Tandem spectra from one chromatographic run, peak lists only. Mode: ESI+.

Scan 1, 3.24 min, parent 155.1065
101.060 ... 954; 109.065 ... 438; 109.101 ... 10000; 111.081 ... 302; 113.060 ... 1583; 113.964 ... 2178; 119.086 ... 2637; 127.112 ... 2413; 131.974 ... 567; 137.096 ... 3003; 155.106 ... 2820

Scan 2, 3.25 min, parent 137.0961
107.085 ... 232; 109.065 ... 1379; 109.101 ... 3708; 119.049 ... 219; 119.086 ... 2932; 122.036 ... 180; 137.096 ... 10000

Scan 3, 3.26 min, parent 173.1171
101.060 ... 652; 109.101 ... 5952; 113.060 ... 1208; 119.086 ... 3374; 122.019 ... 500; 127.112 ... 941; 131.086 ... 692; 132.004 ... 500; 137.096 ... 4375; 145.101 ... 392; 150.014 ... 1492; 155.106 ... 10000

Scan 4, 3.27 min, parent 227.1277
107.049 ... 572; 107.086 ... 2299; 109.101 ... 1543; 119.086 ... 994; 121.101 ... 1650; 123.080 ... 1161; 125.060 ... 473; 125.096 ... 771; 133.101 ... 596; 135.081 ... 478; 135.117 ... 5498; 145.101 ... 3030; 149.132 ... 540; 151.112 ... 988; 163.112 ... 10000; 167.070 ... 572; 173.132 ... 530; 181.122 ... 1868; 191.143 ... 623; 209.117 ... 532; 209.154 ... 934; 227.127 ... 6792

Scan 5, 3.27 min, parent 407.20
133.086 ... 1011; 149.096 ... 267; 155.106 ... 277; 167.068 ... 379; 177.112 ... 493; 225.060 ... 283; 233.115 ... 633; 251.125 ... 8682; 253.054 ... 701; 265.140 ... 576; 291.155 ... 364; 293.135 ... 1372; 309.167 ... 331; 361.148 ... 578; 389.192 ... 1510; 407.203 ... 10000

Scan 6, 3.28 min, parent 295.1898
107.086 ... 484; 109.065 ... 327; 119.086 ... 473; 121.065 ... 467; 121.101 ... 1127; 123.080 ... 498; 125.060 ... 2310; 127.112 ... 2266; 133.101 ... 341; 135.117 ... 525; 145.101 ... 370; 149.096 ... 470; 155.107 ... 1006; 163.112 ... 1548; 173.096 ... 509; 179.106 ... 536; 181.122 ... 1475; 191.107 ... 1992; 209.117 ... 10000; 259.169 ... 373; 277.180 ... 646; 295.188 ... 953

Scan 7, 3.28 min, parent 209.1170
105.070 ... 1711; 106.042 ... 1447; 107.049 ... 2131; 107.086 ... 6323; 109.065 ... 1003; 109.101 ... 1020; 117.070 ... 1954; 119.086 ... 2444; 121.065 ... 3369; 121.101 ... 3240; 123.080 ... 1322; 125.060 ... 1532; 133.101 ... 2271; 135.080 ... 1131; 135.117 ... 10000; 145.101 ... 7168; 149.060 ... 3196; 149.096 ... 886; 151.112 ... 1520; 153.091 ... 1683; 163.111 ... 9487; 177.054 ... 1812

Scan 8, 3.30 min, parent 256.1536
105.070 ... 1438; 106.050 ... 1501; 107.086 ... 1713; 109.065 ... 574; 109.101 ... 3438; 123.117 ... 1820; 133.101 ... 2286; 149.060 ... 694; 151.112 ... 10000

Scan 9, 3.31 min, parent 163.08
105.034 ... 8169; 116.966 ... 2378; 119.049 ... 362; 139.982 ... 10000; 145.065 ... 347

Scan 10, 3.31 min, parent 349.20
107.049 ... 5132; 121.065 ... 311; 121.101 ... 224; 131.049 ... 338; 133.065 ... 882; 145.065 ... 820; 147.080 ... 955; 161.096 ... 216; 165.091 ... 223; 171.080 ... 254; 173.060 ... 5806; 173.094 ... 293; 181.049 ... 584; 185.096 ... 356; 187.111 ... 461; 189.127 ... 545; 213.090 ... 281; 213.127 ... 212; 249.146 ... 290; 305.177 ... 313; 331.187 ... 237; 349.198 ... 10000

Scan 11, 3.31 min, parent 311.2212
105.070 ... 5298; 107.086 ... 9331; 109.101 ... 3950; 119.085 ... 2805; 123.081 ... 4617; 125.096 ... 9185; 127.112 ... 8521; 133.101 ... 3232; 135.117 ... 2202; 147.117 ... 3110; 149.096 ... 3137; 151.112 ... 2576; 155.106 ... 6128; 165.127 ... 4016; 175.148 ... 7646; 189.127 ... 5889; 193.158 ... 10000; 207.138 ... 2460; 211.169 ... 4431; 257.190 ... 2263; 275.200 ... 4446; 293.210 ... 3718

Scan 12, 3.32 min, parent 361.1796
107.049 ... 10000; 121.065 ... 1442; 133.065 ... 2153; 145.065 ... 1328; 147.080 ... 1948; 157.065 ... 1912; 159.080 ... 1203; 161.096 ... 760; 167.070 ... 896; 171.080 ... 941; 173.096 ... 731; 181.050 ... 1011; 185.060 ... 5454; 185.095 ... 1302; 187.075 ... 2177; 187.112 ... 3081; 199.112 ... 845; 213.091 ... 2263; 227.106 ... 3550; 241.122 ... 702; 267.137 ... 1080; 343.167 ... 775

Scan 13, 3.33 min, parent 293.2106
105.070 ... 5976; 107.086 ... 10000; 109.102 ... 3394; 119.086 ... 4153; 121.101 ... 2944; 123.081 ... 7663; 125.096 ... 7684; 127.112 ... 9036; 133.101 ... 4178; 135.117 ... 3246; 137.096 ... 4195; 147.117 ... 3123; 149.096 ... 5499; 151.112 ... 4763; 155.106 ... 4248; 163.112 ... 3197; 165.127 ... 3531; 175.148 ... 5275; 189.127 ... 6606; 193.159 ... 5194; 275.200 ... 7189; 293.210 ... 3563

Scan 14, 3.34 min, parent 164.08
105.034 ... 4263; 106.037 ... 10000; 116.966 ... 493; 117.966 ... 621; 139.982 ... 917; 140.982 ... 3035; 164.079 ... 5742

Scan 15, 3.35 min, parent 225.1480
105.070 ... 1920; 107.086 ... 4185; 109.065 ... 3140; 109.101 ... 2952; 113.000 ... 4404; 119.049 ... 3123; 119.086 ... 2406; 121.101 ... 3428; 123.081 ... 3206; 123.117 ... 2062; 125.096 ... 1757; 139.112 ... 1842; 147.117 ... 2551; 149.096 ... 5063; 155.107 ... 5083; 161.132 ... 2030; 163.075 ... 2251; 165.127 ... 3821; 189.127 ... 2463; 193.098 ... 2417; 207.138 ... 10000; 225.148 ... 5229

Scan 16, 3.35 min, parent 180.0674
105.034 ... 10000; 125.054 ... 418; 133.017 ... 2141; 134.105 ... 358; 151.028 ... 847; 174.985 ... 1732; 175.028 ... 921

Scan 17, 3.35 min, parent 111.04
110.115 ... 297; 111.044 ... 3201; 111.081 ... 10000

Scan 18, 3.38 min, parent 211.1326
101.060 ... 3191; 105.034 ... 4119; 105.070 ... 3853; 107.086 ... 3687; 109.065 ... 1356; 113.060 ... 5112; 119.086 ... 3921; 123.117 ... 1447; 125.096 ... 10000; 127.112 ... 1273; 133.101 ... 9067; 135.117 ... 5176; 147.117 ... 4724; 149.060 ... 6128; 151.111 ... 1488; 153.091 ... 1919; 157.101 ... 2225; 165.127 ... 1870; 175.112 ... 4453; 175.148 ... 4292; 193.122 ... 4036; 211.133 ... 1903

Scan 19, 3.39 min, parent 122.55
100.024 ... 2507; 105.034 ... 4487; 116.966 ... 10000; 117.966 ... 4468; 118.035 ... 599

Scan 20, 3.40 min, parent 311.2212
105.070 ... 3979; 107.086 ... 6689; 109.101 ... 4758; 119.086 ... 2174; 121.101 ... 1886; 123.081 ... 3806; 125.096 ... 10000; 127.075 ... 2133; 127.112 ... 7046; 133.101 ... 3335; 135.117 ... 1941; 147.117 ... 2668; 149.096 ... 2803; 151.112 ... 3062; 155.106 ... 3733; 165.127 ... 2725; 175.148 ... 5649; 189.127 ... 5381; 193.159 ... 6738; 211.169 ... 2539; 275.200 ... 3743; 293.210 ... 2871

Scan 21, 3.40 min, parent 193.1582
105.070 ... 1213; 107.086 ... 2245; 109.101 ... 403; 119.086 ... 1907; 121.101 ... 424; 123.080 ... 323; 123.117 ... 408; 133.065 ... 634; 133.101 ... 4299; 135.117 ... 10000; 137.096 ... 585; 147.117 ... 1017; 161.060 ... 873; 169.973 ... 323; 175.113 ... 497; 175.148 ... 5278; 193.159 ... 2781

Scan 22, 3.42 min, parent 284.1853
105.034 ... 923; 107.049 ... 10000; 108.053 ... 5884; 133.065 ... 546; 134.068 ... 454; 148.084 ... 392; 163.075 ... 2090; 189.128 ... 671; 190.130 ... 1088

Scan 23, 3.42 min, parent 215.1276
105.071 ... 1952; 107.086 ... 3184; 109.101 ... 7969; 113.060 ... 370; 115.007 ... 431; 123.117 ... 1550; 127.075 ... 330; 127.111 ... 877; 129.054 ... 331; 133.017 ... 1439; 133.101 ... 10000; 137.096 ... 509; 151.111 ... 4968; 157.102 ... 319; 179.107 ... 377; 215.125 ... 1178

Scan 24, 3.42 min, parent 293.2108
105.070 ... 5128; 107.086 ... 7668; 109.101 ... 5060; 119.086 ... 7261; 121.101 ... 4695; 123.081 ... 7898; 125.096 ... 7890; 127.112 ... 10000; 133.101 ... 6149; 135.081 ... 3941; 135.117 ... 4344; 137.096 ... 4491; 145.101 ... 5347; 147.117 ... 5686; 149.096 ... 7739; 151.112 ... 4002; 159.117 ... 3738; 165.127 ... 4318; 189.127 ... 5957; 257.190 ... 4013; 275.200 ... 9902; 293.210 ... 5034

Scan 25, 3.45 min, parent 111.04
104.441 ... 10000

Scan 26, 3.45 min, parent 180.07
105.034 ... 10000; 106.037 ... 348; 115.007 ... 607; 133.017 ... 2057; 151.028 ... 913; 173.048 ... 346

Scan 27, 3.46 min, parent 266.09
105.034 ... 10000; 130.979 ... 1442; 148.990 ... 685; 150.984 ... 1048; 163.075 ... 3157; 182.974 ... 1250; 212.985 ... 726; 235.005 ... 2175; 243.060 ... 702; 253.015 ... 3838

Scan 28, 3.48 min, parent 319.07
105.034 ... 1084; 202.981 ... 370; 220.992 ... 1815; 243.013 ... 1735; 261.023 ... 10000; 275.039 ... 375; 301.054 ... 420; 319.066 ... 386

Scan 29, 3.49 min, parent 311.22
105.034 ... 4163; 107.086 ... 6299; 109.065 ... 2991; 109.101 ... 4690; 111.080 ... 3208; 119.086 ... 3845; 121.101 ... 4951; 123.080 ... 3147; 125.060 ... 4934; 125.096 ... 6494; 133.101 ... 3621; 135.117 ... 3105; 147.117 ... 2834; 149.096 ... 2913; 151.112 ... 3425; 153.091 ... 2661; 159.117 ... 2725; 163.112 ... 3838; 257.189 ... 2625; 275.200 ... 10000; 293.173 ... 2588; 293.210 ... 4727

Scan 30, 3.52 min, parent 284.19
105.034 ... 4197; 106.037 ... 1501; 163.075 ... 10000; 184.200 ... 340; 197.012 ... 783; 244.064 ... 1884

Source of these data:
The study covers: Homo sapiens, Felis catus
Acquired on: qExactive
Study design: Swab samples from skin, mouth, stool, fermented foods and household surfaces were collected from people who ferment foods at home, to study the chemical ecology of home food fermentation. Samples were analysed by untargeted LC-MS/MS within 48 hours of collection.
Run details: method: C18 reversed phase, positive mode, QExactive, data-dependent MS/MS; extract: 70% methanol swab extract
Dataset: Fermentation Festival Samples GNPS
Accession: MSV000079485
